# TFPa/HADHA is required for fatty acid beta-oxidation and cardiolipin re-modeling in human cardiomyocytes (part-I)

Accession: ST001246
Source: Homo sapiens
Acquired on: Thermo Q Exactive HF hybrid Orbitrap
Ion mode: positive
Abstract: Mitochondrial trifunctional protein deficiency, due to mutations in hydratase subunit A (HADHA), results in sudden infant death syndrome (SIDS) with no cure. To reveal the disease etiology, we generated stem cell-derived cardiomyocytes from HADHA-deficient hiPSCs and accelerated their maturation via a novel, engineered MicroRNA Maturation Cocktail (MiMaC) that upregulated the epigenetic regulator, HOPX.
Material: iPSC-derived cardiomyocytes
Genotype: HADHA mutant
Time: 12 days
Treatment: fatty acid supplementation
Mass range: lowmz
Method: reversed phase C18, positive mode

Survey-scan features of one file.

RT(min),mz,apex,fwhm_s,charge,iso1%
6.08,792.5517,6.8e5,4,-,-
6.08,203.6602,6.1e5,3,-,-
6.08,655.5661,5.9e5,3,-,-
6.08,663.4536,5.6e5,16,-,-
6.08,199.3991,4.8e5,3,-,-
6.08,203.9052,4.8e5,3,-,-
6.08,735.5730,4.7e5,12,-,-
6.08,883.6895,3.6e5,3,-,-
6.08,203.9109,3.3e5,4,-,-
6.08,192.6392,2.6e5,1,-,-
6.09,756.5813,4.1e5,3,-,-
6.10,214.0736,3.9e5,3,-,-
6.11,371.3155,1.9e5,9,-,-
6.11,834.5374,1.9e5,3,-,-
6.11,301.2164,3.5e5,4,-,-
6.11,886.6291,3.0e5,4,1,69
6.11,549.4876,3.0e5,8,-,-
6.11,840.5470,2.7e5,3,-,-
6.11,824.6091,2.2e5,4,-,-
6.11,848.6525,2.0e5,3,-,-
6.12,124.0870,4.2e5,28,-,-
6.12,125.1073,3.6e5,15,-,-
6.12,718.6345,2.8e5,3,-,-
6.12,744.5450,2.0e5,3,-,-
6.13,131.1624,2.2e6,18,1,4
6.13,214.1005,6.7e5,6,-,-
6.13,655.4702,3.1e5,3,1,49
6.13,617.5137,2.7e5,5,1,27
6.13,859.6672,2.2e5,5,-,-
6.13,704.6184,1.9e5,3,-,-
6.14,761.6527,2.2e6,6,-,-
6.14,524.5401,1.2e6,4,1,38
6.14,837.6178,9.7e5,7,-,-
6.14,820.6191,4.9e5,3,1,78
6.14,279.1411,2.5e5,3,-,-
6.14,435.3219,1.9e5,5,-,-
6.14,742.5360,1.5e6,3,1,44
6.14,837.6843,1.4e6,6,-,-
6.14,211.1936,1.9e5,3,-,-
6.15,764.5169,3.4e5,3,1,41
6.15,809.6507,2.2e5,3,-,-
6.15,839.6894,2.2e5,4,-,-
6.15,723.5636,2.0e5,3,-,-
6.15,912.6456,1.9e5,4,-,-
6.16,156.1131,1.3e6,6,-,-
6.16,800.5569,9.5e5,3,1,55
6.16,776.6162,6.6e5,7,1,56
6.16,846.6357,4.1e5,3,1,52
6.16,338.2327,2.9e5,6,-,-
6.16,684.2033,2.9e5,4,1,63
6.16,783.6352,2.8e5,3,-,-
6.16,691.5274,2.7e5,6,-,-
6.16,890.6635,1.5e6,6,-,-
6.16,589.4803,1.2e6,7,1,39
6.16,833.6502,9.0e5,4,1,52
6.16,688.5892,4.6e5,4,1,44
6.16,1154.0757,3.3e5,3,1,67
6.16,667.6712,2.9e5,4,1,65
6.16,892.6699,2.8e5,6,-,-
6.16,350.2544,2.7e5,7,-,-
6.16,323.1965,2.3e5,6,-,-
6.16,870.6219,2.3e5,6,-,-
6.16,730.6348,2.3e5,3,1,34
6.16,579.5351,2.1e5,2,-,-
6.17,787.6683,1.4e6,6,1,39
6.17,762.6562,1.3e6,5,1,21
6.17,778.6169,1.0e6,4,1,46
6.17,610.5872,8.9e5,4,1,34
6.17,838.6868,7.9e5,6,-,-
6.17,653.6556,7.6e5,4,1,46
6.17,681.4859,4.6e5,5,1,46
6.17,643.5301,3.3e5,4,1,50
6.17,1155.0195,2.5e5,3,1,71
6.17,663.5708,2.1e5,7,-,-
6.17,744.6507,1.9e5,2,-,-
6.17,604.5065,1.8e5,2,-,-
6.18,214.1015,8.2e5,4,-,-
6.18,138.0913,2.7e5,12,-,-
6.19,732.5531,2.7e5,3,1,57
6.19,769.5550,1.7e6,6,-,-
6.19,756.6341,9.6e5,4,1,48
6.19,532.4392,4.9e5,23,-,-
6.19,850.6678,4.0e5,6,-,-
6.19,804.6329,3.6e5,4,1,42
6.19,818.5930,3.0e5,7,-,-
6.19,848.6522,2.7e5,5,-,-
6.19,664.4573,2.4e5,6,-,-
6.20,687.5732,5.0e5,9,-,-
6.20,782.6509,3.1e5,5,1,53
6.21,637.6606,2.5e5,4,1,34
6.21,419.3156,2.2e5,7,-,-
6.21,572.5380,1.8e5,4,-,-
6.22,605.5496,7.0e5,4,1,41
6.22,716.5591,3.8e5,4,1,47
6.22,586.5312,2.2e5,7,-,-
6.22,758.5691,2.0e5,7,1,34
6.22,819.5945,2.0e5,3,-,-
6.22,188.8912,1.8e5,4,-,-
6.22,550.5558,2.5e6,4,1,45
6.22,776.5563,1.8e6,6,1,52
6.22,774.5927,7.1e5,5,1,13
6.22,186.6389,6.5e5,4,-,-
6.22,186.6443,4.4e5,4,-,-
6.22,802.6319,4.1e5,12,1,61
6.22,186.8897,3.0e5,4,-,-
6.22,393.2904,3.0e5,26,-,-
6.22,188.6402,3.0e5,4,-,-
6.22,311.2582,2.8e5,7,-,-
6.22,142.0040,2.0e5,2,-,-
6.22,186.8949,1.9e5,4,-,-
6.22,214.9526,1.9e5,3,-,-
6.23,773.6538,9.6e5,3,1,67
6.23,784.5845,5.4e5,5,1,52
6.24,313.2736,5.3e5,12,-,-
6.24,813.6835,2.1e6,11,1,46
6.24,575.5034,4.8e5,5,1,58
6.24,805.6796,3.2e5,3,1,47
6.24,736.5853,2.4e5,3,1,36
6.25,862.6294,6.4e5,5,1,63
6.25,916.6790,5.2e5,5,1,58
6.25,790.5283,3.2e5,2,-,-
6.25,853.6779,2.9e5,4,1,62
6.25,198.1767,2.9e5,7,-,-
6.26,794.5678,4.6e5,6,1,41
6.26,210.0585,2.3e5,2,-,-
6.26,821.6512,2.2e5,4,-,-
6.27,822.6006,2.3e6,4,1,45
6.27,592.5668,4.7e5,4,1,49
6.27,135.0837,4.1e5,3,-,-
6.27,339.2896,4.0e5,9,-,-
6.27,680.6188,3.1e5,4,1,51
6.27,844.5813,2.9e5,4,-,-
6.27,846.6345,2.8e5,4,1,54
6.27,768.5874,2.3e5,5,1,56
6.27,337.2740,2.1e5,4,-,-
6.27,638.5695,6.0e5,7,1,45
6.27,826.6590,5.2e5,5,1,46
6.27,808.6664,4.9e5,4,1,58
6.27,631.4699,4.1e5,4,1,29
6.27,694.6350,3.1e5,4,1,55
6.27,414.2698,2.6e5,7,-,-
6.27,338.3418,2.1e5,10,-,-
6.28,279.1525,6.1e5,6,-,-
6.28,371.2406,2.7e5,8,-,-
6.29,156.1132,1.4e6,22,-,-
6.29,236.1676,1.0e6,25,1,12
6.29,352.2483,6.3e5,26,-,-
6.30,830.6480,1.0e6,4,1,62
6.30,618.5820,2.4e5,4,-,-
6.30,835.6668,2.3e5,6,1,73
6.30,712.5880,3.7e5,5,1,44
6.30,888.6454,3.3e5,4,1,48
6.30,691.5275,3.1e5,5,1,57
6.30,317.1150,2.7e5,6,-,-
6.30,657.4856,2.6e5,3,-,-
6.30,437.3456,2.1e5,6,-,-
6.31,214.1014,7.5e5,3,-,-
6.31,757.5936,4.9e5,5,1,25
6.31,664.5906,3.8e5,3,1,55
6.31,706.6339,2.2e5,3,1,30
6.31,130.1644,1.9e5,5,-,-
6.32,641.5117,2.4e6,4,1,38
6.32,381.2830,5.1e5,25,-,-
6.32,663.5676,3.4e5,4,-,-
6.32,794.6041,3.4e5,4,1,59
6.32,601.5196,2.2e5,5,-,-
6.32,720.6501,2.0e5,4,1,35
6.32,211.1936,1.9e5,5,-,-
6.33,132.1383,5.6e5,17,-,-
6.33,213.2315,2.0e5,4,-,-
6.33,815.6897,2.7e5,9,-,-
6.34,131.1624,2.3e6,8,-,-
6.34,770.6032,9.6e5,4,1,39
6.34,187.1521,1.8e5,4,-,-
6.35,313.2738,2.1e5,5,-,-
6.35,304.2096,2.0e5,4,-,-
6.35,285.2214,2.0e5,8,-,-
6.36,848.6535,4.5e5,5,-,-
6.36,279.1411,2.6e5,16,-,-
6.36,135.0838,4.7e5,6,-,-
6.36,751.6306,3.7e5,4,-,-
6.36,774.5930,2.7e5,4,-,-
6.36,823.6414,1.9e5,4,-,-
6.37,279.1769,2.5e5,23,-,-
6.38,754.5745,2.3e6,5,1,47
6.38,862.6298,1.9e6,6,1,53
6.38,195.1439,4.2e5,4,-,-
6.38,210.1581,4.1e5,4,-,-
6.38,849.6559,2.7e5,4,-,-
6.38,195.1496,2.6e5,4,-,-
6.38,210.1644,2.6e5,3,-,-
6.38,195.3949,2.0e5,4,-,-
6.38,680.4806,1.9e5,3,-,-
6.38,447.3470,3.0e5,19,-,-
6.38,152.0473,2.8e5,14,-,-
6.39,214.0705,2.9e5,12,-,-
6.39,1130.7526,2.0e5,4,1,82
6.39,1134.7859,2.0e5,3,1,35
6.39,818.5445,1.9e5,3,1,37
6.40,776.5568,3.6e5,5,1,55
6.40,568.5697,3.3e5,4,1,31
6.40,1156.7688,3.1e5,4,1,71
6.40,799.6398,3.0e5,5,-,-
6.40,888.6447,2.9e5,4,-,-
6.40,141.3889,2.8e5,4,-,-
6.40,644.5974,2.2e5,4,1,38
6.40,141.3924,2.1e5,4,-,-
6.41,130.1619,2.9e5,7,-,-
6.41,807.6093,2.6e5,4,-,-
6.41,686.5722,1.0e6,4,1,44
6.41,824.5542,9.1e5,7,1,47
6.41,195.1574,2.8e5,18,-,-
6.41,796.6200,2.4e5,5,1,44
6.41,624.6404,2.1e5,4,-,-
6.41,146.0634,2.0e5,9,-,-
6.42,610.6260,1.3e6,4,1,45
6.42,638.6557,5.3e5,4,1,60
6.42,517.4729,3.8e5,4,2,48
6.43,587.5486,2.2e6,3,1,35
6.43,641.5116,1.9e6,4,1,48
6.43,609.6042,6.3e5,4,-,-
6.43,691.5276,5.6e5,3,1,45
6.43,664.5855,4.0e5,6,1,41
6.43,646.6132,3.3e5,5,1,56
6.43,657.4858,2.5e5,2,1,24
6.43,198.1767,2.5e5,6,-,-
6.43,623.6195,2.3e5,3,-,-
6.43,768.5901,2.3e5,3,-,-
6.44,211.1935,3.2e5,5,-,-
6.44,548.5037,2.2e5,3,1,20
6.45,338.2327,3.9e5,18,1,13
6.45,323.1967,3.8e5,7,-,-
6.45,214.1085,2.2e5,9,-,-
6.46,225.2093,3.0e5,5,-,-
6.46,686.6059,2.6e5,4,1,40
6.46,325.2205,4.5e5,9,-,-
6.46,214.1055,4.2e5,22,-,-
6.46,214.0336,1.8e5,5,-,-
6.47,704.5592,2.2e6,4,1,47
6.47,413.2662,1.5e6,6,1,29
6.47,804.5875,7.1e5,4,1,51
6.47,188.0547,4.6e5,27,-,-
6.47,683.5019,2.3e5,2,1,24
6.47,247.1666,2.3e5,6,-,-
6.47,739.6050,2.2e5,3,1,22
6.47,689.5832,1.9e5,3,-,-
6.48,131.1624,2.3e6,12,-,-
6.48,478.3891,2.1e6,25,-,-
6.48,662.5721,1.9e6,4,1,44
6.48,667.5276,1.4e6,3,1,43
6.48,783.6093,1.3e6,4,1,30
6.48,492.4047,8.0e5,18,1,36
6.48,436.3419,6.8e5,8,1,28
6.48,726.5414,6.5e5,3,1,36
6.48,712.5880,4.3e5,4,1,46
6.48,850.6691,3.8e5,7,1,76
6.48,317.1149,3.4e5,6,-,-
6.48,748.5232,3.1e5,3,1,40
6.48,717.5433,3.1e5,3,1,63
6.48,750.5589,2.8e5,3,1,55
6.48,738.6037,2.8e5,4,-,-
6.48,258.0976,2.8e5,28,-,-
6.48,826.5694,2.7e5,3,1,50
6.48,690.6047,2.6e5,3,1,63
6.48,464.3735,2.4e5,9,1,43
6.48,743.5593,2.3e5,3,-,-
6.48,435.3219,2.2e5,15,-,-
6.49,324.2169,2.1e6,19,-,-
6.49,214.0801,8.5e5,6,-,-
6.49,371.2404,2.7e5,9,-,-
6.49,187.0616,7.3e5,28,-,-
6.49,774.5390,3.6e5,4,-,-
6.50,752.5567,1.1e6,5,1,51
6.50,125.1074,3.5e5,25,-,-
6.50,130.1641,2.1e5,7,-,-
6.50,568.5665,2.1e5,2,-,-
6.51,893.6245,3.1e5,2,-,-
6.52,214.1018,8.4e5,15,-,-
6.52,130.1648,2.0e5,4,-,-
6.52,166.0976,3.3e5,27,-,-
6.53,800.6526,8.3e5,4,1,75
6.53,892.6787,7.2e5,7,1,45
6.53,903.6521,3.0e5,3,-,-
6.53,768.5903,2.8e5,4,-,-
6.53,762.5965,2.3e5,5,-,-
6.53,918.6939,2.3e5,3,-,-
6.54,203.4235,2.1e6,4,2,13
6.54,203.6681,1.8e6,4,-,-
6.54,184.0733,1.5e6,4,-,-
6.54,203.6741,1.1e6,4,-,-
6.54,820.5827,9.9e5,6,1,62
6.54,866.6637,8.4e5,4,1,48
6.54,824.6524,7.7e5,4,1,58
6.54,836.1681,6.6e5,7,-,-
6.54,814.1083,2.3e5,3,-,-
6.54,828.6926,2.1e5,3,-,-
6.55,756.5895,1.2e6,10,1,49
6.55,876.6831,3.9e5,3,1,37
6.55,706.5741,4.0e5,4,-,-
6.56,806.6060,2.2e6,4,1,56
6.56,790.6778,1.5e6,4,1,12
6.56,824.6148,9.0e5,4,-,-
6.56,124.9998,3.2e5,4,-,-
6.56,842.7762,2.0e5,3,-,-
6.57,850.6680,2.4e5,4,-,-
6.57,972.7349,2.4e5,5,-,-
6.58,851.6368,4.8e5,7,1,45
6.58,304.2104,3.7e5,6,-,-
6.58,196.9136,5.2e5,5,-,-
6.58,838.6756,3.9e5,7,-,-
6.58,196.9193,3.4e5,5,-,-
6.58,197.1647,2.5e5,4,-,-
6.58,735.5737,1.8e5,6,-,-
6.60,825.6184,3.5e5,6,-,-
6.61,822.6584,3.1e5,4,2,122
6.61,893.6255,2.5e5,4,-,-
6.61,918.6936,1.9e5,3,-,-
6.61,361.2736,1.8e5,5,-,-
6.61,838.6299,1.3e6,4,1,43
6.61,636.5561,1.1e6,4,1,54
6.61,812.6148,4.8e5,3,-,-
6.62,839.7004,1.4e6,4,1,49
6.62,641.5114,1.1e6,3,1,31
6.62,826.6676,7.2e5,5,1,51
6.62,861.6822,2.7e5,3,1,55
6.62,746.6658,1.9e5,3,-,-
6.63,214.0801,1.2e6,20,-,-
6.63,214.1014,8.5e5,2,-,-
6.63,130.1645,2.3e5,14,-,-
6.63,214.0684,1.9e5,10,-,-
6.64,579.5822,1.0e6,4,1,37
6.64,824.6530,6.7e5,5,1,46
6.64,436.3418,6.2e5,69,-,-
6.64,279.1525,5.7e5,4,-,-
6.64,575.5147,5.4e5,4,-,-
6.64,872.6377,4.3e5,7,1,60
6.64,666.6879,4.0e5,3,1,43
6.64,644.5613,3.9e5,5,1,43
6.64,669.5338,3.0e5,3,-,-
6.64,649.5167,2.8e5,4,1,25
6.64,121.0285,2.6e5,21,-,-
6.65,475.4146,2.5e6,4,1,40
6.65,576.5358,2.4e6,4,1,40
6.65,693.5432,2.2e6,4,1,51
6.65,632.5977,1.4e6,4,1,44
6.65,618.5820,1.2e6,4,1,50
6.65,553.4592,9.7e5,4,1,41
6.65,419.3518,8.6e5,4,1,31
6.65,531.4766,7.3e5,4,1,36
6.65,569.4330,6.3e5,4,1,37
6.65,604.5666,4.6e5,4,1,56
6.65,137.1233,3.9e5,4,-,-
6.65,194.1173,3.7e5,76,-,-
6.65,778.5724,3.3e5,6,1,58
6.65,137.1266,2.4e5,4,-,-
6.65,716.6185,1.9e5,4,-,-
6.65,590.5510,2.7e5,4,1,53
6.65,214.1463,2.5e5,10,-,-
6.66,492.4404,2.9e5,4,-,-
6.66,709.5170,2.7e5,4,1,25
6.66,149.0598,2.3e5,4,-,-
6.66,338.3417,2.0e5,5,-,-
6.67,842.6635,2.3e6,5,1,48
6.67,864.6450,2.6e5,5,1,61
6.67,771.6374,2.2e5,3,-,-
6.68,214.1016,8.2e5,4,-,-
6.68,846.6233,4.3e5,8,1,51
6.69,130.1613,4.4e5,5,-,-
6.69,152.0473,3.3e5,128,-,-
6.69,214.0704,2.5e5,3,-,-
6.71,892.6790,4.6e5,5,1,62
6.71,607.4696,4.4e5,4,1,40
6.71,824.6156,2.3e5,6,1,51
6.71,1160.0026,6.5e5,3,1,74
6.71,414.2695,4.3e5,10,-,-
6.71,225.2093,3.3e5,12,-,-
6.72,670.6350,4.5e5,3,1,46
6.72,656.6192,3.9e5,4,1,50
6.72,269.2262,3.0e5,5,-,-
6.72,826.5694,1.9e5,5,-,-
6.73,214.1013,8.5e5,2,-,-
6.73,551.5029,6.4e5,4,1,36
6.73,649.4544,2.6e5,4,-,-
6.73,868.6037,1.9e5,8,-,-
6.74,131.1624,2.3e6,10,-,-
6.74,214.0705,2.2e5,2,-,-
6.74,198.1767,2.5e5,5,-,-
6.74,216.9228,2.1e5,7,-,-
6.75,579.5823,1.9e6,4,1,41
6.75,666.6876,7.8e5,4,1,45
6.75,1186.0174,5.2e5,3,1,98
6.75,804.5876,3.8e5,4,1,48
6.75,601.5642,2.7e5,4,-,-
6.75,918.6947,2.5e5,5,1,50
6.75,680.7028,1.9e5,5,-,-
6.76,783.6090,5.5e5,5,-,-
6.76,826.6683,3.6e5,5,1,54
6.77,696.6504,8.9e5,4,1,54
6.77,325.2205,4.7e5,117,-,-
6.77,668.6175,3.3e5,4,1,51
